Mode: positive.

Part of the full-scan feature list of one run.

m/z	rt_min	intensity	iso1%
214.920	1.02	7.9e5	-
84.961	1.02	7.6e5	-
186.925	1.02	1.7e5	-
344.880	1.02	1.4e5	-
298.045	1.02	8.5e4	-
307.084	1.04	9.1e4	24
268.103	1.25	5.6e4	10
307.045	1.47	8.1e4	9
152.056	1.47	7.5e4	6
137.047	1.47	4.0e5	4
559.150	1.47	9.5e4	18
291.070	1.48	2.6e5	9
214.920	1.52	7.4e5	4
84.960	1.52	7.3e5	-
238.887	1.52	7.8e4	-
298.045	1.52	7.6e4	-
214.090	1.53	6.5e4	-
173.078	1.66	3.3e4	7
143.998	1.75	9.8e4	-
166.086	1.90	3.9e5	9
120.082	1.90	2.4e6	9
103.055	1.90	4.0e5	6
95.049	1.90	4.9e4	5
118.066	1.90	4.8e4	-
250.038	1.91	4.9e4	11
320.096	1.93	9.2e4	11
125.987	1.99	1.5e5	-
214.920	2.02	7.4e5	4
84.960	2.02	7.3e5	-
186.925	2.02	1.5e5	-
298.045	2.02	6.3e4	12
241.982	2.02	3.3e4	-
427.226	2.04	1.2e5	41
315.678	2.04	7.2e4	30
187.099	2.06	3.6e4	23
427.141	2.09	6.1e4	17
217.104	2.11	2.7e5	6
230.141	2.13	8.3e4	-
347.851	2.15	1.1e5	49
521.270	2.15	7.2e4	47
344.686	2.16	3.6e4	31
334.162	2.22	9.9e4	13
402.189	2.22	5.9e4	35
297.171	2.22	1.2e5	30
232.154	2.22	4.3e4	11
373.198	2.23	3.5e4	37
365.213	2.23	1.9e6	36
517.260	2.23	2.5e5	18
729.412	2.23	1.7e5	28
384.184	2.23	1.5e5	34
630.347	2.23	9.1e4	22
256.459	2.23	5.6e4	38
356.205	2.23	4.3e4	36
365.557	2.23	3.8e4	-
302.195	2.24	7.0e4	12
606.317	2.24	4.7e4	58
185.014	2.26	3.8e4	-
226.040	2.26	3.5e4	8
391.230	2.26	1.4e5	56
476.760	2.28	4.0e4	50
340.686	2.29	3.7e4	35
261.133	2.30	9.4e4	8
261.130	2.30	8.7e4	9
566.257	2.31	4.2e4	56
188.071	2.34	1.7e6	9
146.060	2.34	2.5e5	6
144.081	2.34	1.3e5	8
118.066	2.34	1.2e5	7
205.097	2.34	6.0e4	10
485.359	2.34	5.4e4	23
170.060	2.34	5.2e4	11
188.318	2.34	3.6e4	-
159.092	2.34	3.3e4	-
143.997	2.39	4.9e4	4
437.569	2.42	7.8e4	66
655.850	2.42	5.6e4	63
596.322	2.42	3.4e4	59
442.557	2.42	1.5e5	73
450.218	2.42	3.3e4	56
485.211	2.43	6.9e4	44
305.158	2.44	5.4e4	10
461.251	2.48	8.7e4	67
691.370	2.48	4.3e4	67
687.324	2.48	3.3e4	57
458.557	2.48	6.2e4	74
477.561	2.49	5.1e4	66
522.289	2.50	5.4e4	47
465.234	2.51	1.1e5	19
451.751	2.51	5.8e4	43
214.920	2.52	8.9e5	-
84.961	2.52	7.7e5	-
298.045	2.52	5.7e4	-
364.187	2.52	3.4e4	18
510.585	2.53	2.2e6	79
765.370	2.53	4.1e5	85
523.234	2.53	2.4e5	71
392.677	2.53	1.8e5	31
392.928	2.53	1.4e5	3
784.340	2.53	5.3e4	82
517.909	2.53	5.2e4	80
535.882	2.53	4.0e4	77
776.361	2.53	3.4e4	86
396.874	2.54	2.4e5	57
594.804	2.54	6.7e4	59
460.926	2.55	7.3e4	72
349.184	2.56	5.1e4	11
481.223	2.57	5.5e4	45
463.910	2.58	4.1e4	74
583.278	2.59	4.0e4	52
456.233	2.60	3.5e4	48
652.805	2.61	1.1e5	62
316.212	2.62	2.5e5	13
774.396	2.62	3.4e4	31
605.331	2.62	8.9e4	58
403.894	2.62	6.3e4	58
575.340	2.63	3.9e4	62
383.895	2.63	6.0e4	59
363.206	2.64	7.2e4	30
483.940	2.64	7.1e4	79
363.455	2.64	5.3e4	-
350.111	2.64	3.4e4	30
725.400	2.65	7.2e4	91
393.208	2.66	4.0e4	15
706.293	2.68	3.5e4	71
687.319	2.68	4.0e5	64
471.200	2.68	7.1e4	74
543.616	2.69	3.9e5	85
417.453	2.69	7.5e4	42
814.918	2.69	6.3e4	80
417.704	2.69	6.3e4	-
556.265	2.69	5.2e4	77
617.361	2.69	4.1e4	24
541.286	2.70	2.9e5	46
373.842	2.70	3.4e4	51
622.798	2.73	6.1e4	59
585.266	2.74	3.8e4	56
447.564	2.75	7.1e4	65
432.279	2.75	4.1e4	15
437.235	2.75	3.7e4	14
441.181	2.76	1.1e5	15
463.165	2.76	5.1e4	16
397.227	2.78	2.0e5	35
501.788	2.80	2.2e5	5
347.176	2.80	7.9e4	51
520.258	2.80	6.2e4	47
502.288	2.80	5.3e4	5
530.757	2.81	7.1e4	72
462.254	2.81	3.3e4	-
371.159	2.82	3.3e4	32
498.946	2.84	4.8e4	83
476.305	2.84	3.6e4	17
541.752	2.86	7.9e4	49
469.751	2.87	3.4e4	-
393.204	2.88	1.5e6	35
393.456	2.88	1.3e6	1
523.936	2.88	8.0e5	91
393.955	2.88	1.4e5	-
785.395	2.88	1.4e5	90
402.941	2.88	9.8e4	-
402.688	2.88	9.8e4	41
536.583	2.88	9.1e4	82
474.908	2.88	9.1e4	83
520.803	2.88	4.2e4	54
873.464	2.93	1.1e5	37
456.212	2.93	7.3e4	38
437.239	2.93	6.2e4	44
304.477	2.93	3.9e4	45
477.919	2.93	4.4e4	77
400.243	2.95	4.5e4	62
599.849	2.95	4.4e4	60
448.214	2.95	2.9e5	61
671.813	2.95	7.1e4	78
434.220	2.95	3.4e4	-
433.968	2.95	3.3e4	53
441.181	2.98	7.2e4	17
459.481	2.99	4.4e5	1
459.232	2.99	4.2e5	52
611.968	2.99	1.8e5	109
459.982	2.99	7.1e4	-
468.967	2.99	4.5e4	-
468.717	2.99	4.0e4	61
592.367	3.00	4.6e4	25
214.920	3.02	8.8e5	-
84.961	3.02	7.8e5	-
298.046	3.02	4.9e4	-
553.951	3.04	1.1e5	89
520.267	3.06	6.1e4	73
258.215	3.07	5.2e4	35
515.419	3.07	3.4e4	28
481.234	3.08	5.5e5	73
721.345	3.08	1.7e5	77
493.885	3.08	7.2e4	73
370.665	3.08	5.4e4	36
370.914	3.08	4.3e4	-
662.806	3.08	4.3e4	71
590.818	3.11	1.1e5	53
651.325	3.12	3.5e4	112
470.761	3.12	1.3e6	50
326.826	3.12	1.0e5	52
489.735	3.12	9.3e4	54
940.512	3.12	7.6e4	43
470.983	3.12	6.3e4	30
680.360	3.12	6.0e4	30
182.191	3.17	1.1e5	10
569.274	3.18	6.9e4	90
744.412	3.24	5.0e4	30
622.348	3.26	5.6e4	63
718.434	3.27	5.5e4	32
758.431	3.30	7.0e5	31
736.447	3.30	5.9e5	31
542.332	3.30	3.8e4	23
578.351	3.30	9.6e4	24
750.462	3.35	1.8e6	33
772.447	3.35	6.5e5	33
592.371	3.35	3.6e5	24
732.453	3.35	1.7e5	31
574.358	3.35	1.2e5	24
750.743	3.35	7.1e4	10
556.347	3.35	7.0e4	26
536.280	3.36	9.5e4	55
734.465	3.36	7.7e4	28
490.277	3.36	2.3e5	50
425.667	3.40	4.9e4	-
425.190	3.41	3.3e6	26
447.171	3.41	4.6e5	14
425.396	3.41	2.1e5	22
871.349	3.41	1.7e5	35
425.561	3.41	8.3e4	39
411.193	3.41	4.4e4	16
812.417	3.42	5.2e4	40
758.432	3.43	6.3e5	30
718.439	3.43	3.2e5	32
736.447	3.43	6.8e4	29
525.793	3.43	5.6e4	55
560.342	3.43	3.3e4	25
592.371	3.47	1.6e5	23
750.462	3.47	9.3e5	32
750.743	3.47	3.4e4	7
574.358	3.48	3.0e5	25
732.449	3.48	5.9e5	30
772.443	3.48	5.4e5	32
756.413	3.50	5.3e4	33
740.418	3.51	3.8e4	29
84.961	3.52	7.7e5	-
425.187	3.52	5.9e4	26
215.923	3.52	3.4e4	-
748.446	3.52	1.9e5	31
718.436	3.52	1.5e5	31
758.427	3.53	1.8e5	31
171.148	3.54	3.9e4	9
218.212	3.55	5.7e4	11
772.443	3.55	1.3e5	32
574.358	3.55	1.0e5	23
751.466	3.55	7.6e4	18
720.449	3.62	1.1e6	32
720.723	3.62	5.0e4	7
742.434	3.62	4.8e5	30
732.452	3.62	1.2e5	32
233.077	3.62	5.4e4	10
558.365	3.62	4.8e4	25
702.442	3.62	3.8e4	33
576.375	3.63	4.4e5	24
646.576	3.63	1.2e5	40
646.324	3.63	7.5e4	117
740.418	3.69	1.2e5	31
718.436	3.69	4.8e4	32
732.450	3.73	1.6e5	32
574.358	3.74	9.0e4	24
556.347	3.74	4.1e4	23
754.434	3.74	1.7e5	33
728.418	3.77	1.0e5	27
818.731	3.80	3.8e4	135
720.450	3.82	1.6e6	34
742.434	3.82	1.2e6	32
720.723	3.82	7.4e4	13
758.409	3.82	4.5e4	31
742.709	3.82	4.3e4	-
562.357	3.82	2.2e5	24
508.327	3.82	6.9e4	25
702.440	3.82	4.0e4	30
748.446	3.83	2.6e5	33
770.427	3.83	3.4e4	29
734.471	3.86	4.8e6	70
576.375	3.86	2.9e6	30
756.450	3.86	2.2e6	35
716.456	3.86	7.2e5	29
558.366	3.86	7.1e5	24
734.744	3.86	5.4e5	22
734.849	3.86	2.7e5	-
522.344	3.86	2.7e5	25
734.956	3.86	2.3e5	27
540.353	3.86	1.9e5	23
735.093	3.86	1.7e5	47
576.620	3.86	1.5e5	17
698.447	3.86	1.2e5	30
736.270	3.86	7.2e4	-
756.731	3.86	6.9e4	6
772.421	3.86	6.4e4	28
386.711	3.86	5.9e4	37
576.810	3.86	5.5e4	21
320.673	3.86	4.7e4	34
704.457	3.91	8.3e4	33
560.379	3.91	6.6e4	25
726.438	3.91	5.9e4	28
732.454	3.95	7.8e4	32
754.432	3.95	3.3e4	33
724.425	4.00	3.3e5	31
558.366	4.00	1.8e5	25
702.443	4.00	5.2e4	31
540.353	4.00	4.3e4	25
214.920	4.01	8.3e5	-
84.961	4.01	7.4e5	-
298.045	4.01	3.6e4	-
712.424	4.03	3.3e4	28
732.454	4.04	1.4e5	31
726.437	4.08	2.5e5	27
704.457	4.08	1.9e5	31
528.353	4.08	4.6e4	23
724.425	4.09	1.7e5	31
718.473	4.14	8.3e5	28
740.454	4.14	2.6e5	29
560.379	4.14	2.1e5	24
542.368	4.14	1.3e5	26
524.358	4.14	7.4e4	24
700.460	4.14	4.8e4	32
558.366	4.17	1.4e6	25
738.442	4.17	1.0e6	35
716.456	4.17	4.7e5	29
540.353	4.17	3.5e5	24
522.342	4.17	2.1e5	25
754.414	4.17	1.0e5	30
558.603	4.17	6.4e4	8
738.715	4.17	4.3e4	7
246.244	4.27	1.1e5	-
435.167	4.27	9.1e4	16
187.127	4.27	3.7e4	10
702.441	4.28	4.8e4	31
732.452	4.28	1.3e5	31
716.456	4.36	1.3e6	30
558.366	4.36	5.9e5	24
738.438	4.36	9.2e4	33
716.730	4.36	5.3e4	9
412.285	4.37	1.2e5	21
430.293	4.37	8.1e4	22
252.636	4.37	4.6e4	29
504.262	4.37	3.7e4	23
414.299	4.38	4.4e4	22
261.110	4.40	8.1e4	11
742.453	4.44	5.3e4	31
84.961	4.51	7.3e5	-
700.460	4.65	3.4e4	32
158.154	4.66	7.8e4	8
125.987	4.82	1.6e5	-
274.276	4.90	3.8e5	14
414.299	4.90	1.6e5	22
290.269	4.96	6.5e4	16
616.177	4.97	2.0e5	30
414.299	5.01	2.7e5	23
488.267	5.01	4.2e4	23
472.300	5.01	3.3e4	26
214.920	5.01	7.8e5	4
84.961	5.01	6.9e5	-
97.992	5.09	3.8e4	-
288.291	5.09	3.4e4	14
242.285	5.12	1.7e5	-
387.323	5.34	4.3e4	21
459.245	5.45	6.4e5	19
475.221	5.45	1.3e5	18
413.337	5.49	9.4e4	20
84.961	5.51	6.1e5	-
354.284	5.61	8.1e4	16
359.239	5.61	6.5e4	14
337.105	5.62	1.3e5	15
468.310	5.62	6.2e4	19
282.281	5.73	2.8e5	16
494.326	5.80	2.2e5	19
266.638	5.80	4.0e4	25
299.219	5.84	7.9e4	13
302.305	5.88	1.5e5	15
284.295	5.88	3.8e4	16
279.647	5.90	4.8e4	30
520.341	5.91	2.5e5	20
482.325	5.96	1.1e5	20
568.340	5.99	1.0e5	26
478.294	5.99	2.5e5	18
502.294	5.99	7.2e4	22
84.961	6.01	6.4e5	-
520.341	6.02	2.9e6	26
542.319	6.02	7.5e5	21
279.650	6.02	5.2e5	24
544.337	6.02	2.4e5	21
520.570	6.02	1.4e5	22
604.293	6.02	8.6e4	25
539.315	6.02	6.4e4	50
520.752	6.02	5.5e4	24
271.660	6.02	4.1e4	37
321.624	6.02	3.5e4	34
566.320	6.02	3.4e4	21
558.294	6.02	3.4e4	21
104.108	6.03	1.1e5	5
